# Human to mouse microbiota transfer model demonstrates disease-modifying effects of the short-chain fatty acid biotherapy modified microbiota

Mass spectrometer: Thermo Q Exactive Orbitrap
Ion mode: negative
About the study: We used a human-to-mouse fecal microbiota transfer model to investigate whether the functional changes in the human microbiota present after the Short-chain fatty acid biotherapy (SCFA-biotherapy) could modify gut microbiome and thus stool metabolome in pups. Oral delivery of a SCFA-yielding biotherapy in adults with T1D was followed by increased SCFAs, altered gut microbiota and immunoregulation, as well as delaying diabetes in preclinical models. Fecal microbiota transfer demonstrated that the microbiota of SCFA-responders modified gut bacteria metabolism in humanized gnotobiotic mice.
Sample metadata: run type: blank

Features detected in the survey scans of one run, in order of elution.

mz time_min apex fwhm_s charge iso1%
508.8034 18.02 3.9e4 36 - -
502.7836 18.02 3.9e4 33 - -
514.7910 18.02 3.8e4 36 - -
494.7962 18.04 6.6e4 40 - -
380.8461 18.04 4.0e4 50 - -
536.7816 18.04 3.8e4 40 - -
572.7530 18.04 3.4e4 34 - -
420.8213 18.04 3.2e4 8 - -
358.8553 18.06 8.8e4 39 - -
468.8177 18.06 3.0e4 15 - -
405.8450 18.06 3.0e4 17 - -
309.3821 18.06 2.9e4 17 - -
564.7631 18.06 2.8e4 7 - -
369.8502 18.07 7.2e4 43 - -
500.8148 18.07 6.0e4 38 - -
472.8051 18.07 5.2e4 36 - -
299.8820 18.07 4.7e4 40 - -
586.7525 18.07 3.6e4 18 - -
483.8001 18.07 3.6e4 46 - -
522.7783 18.07 3.2e4 21 - -
174.9546 18.09 6.0e4 52 - -
433.8264 18.09 4.9e4 12 - -
355.8462 18.09 4.8e4 41 - -
497.8041 18.09 3.8e4 31 - -
575.7578 18.09 3.4e4 33 - -
440.8163 18.09 3.2e4 9 - -
600.7617 18.09 3.2e4 25 - -
214.8327 18.10 3.5e4 136 - -
473.8041 18.10 3.2e4 31 - -
154.9473 18.12 8.9e4 61 - -
338.8592 18.12 8.5e4 39 - -
402.8372 18.12 6.1e4 38 - -
291.8950 18.12 5.6e4 37 - -
94.9742 18.12 3.7e4 34 - -
622.7505 18.12 3.4e4 32 - -
565.7613 18.12 3.4e4 11 - -
236.9144 18.12 3.4e4 45 - -
528.7952 18.12 3.1e4 23 - -
174.9411 18.12 3.0e4 59 - -
298.8834 18.12 2.9e4 19 - -
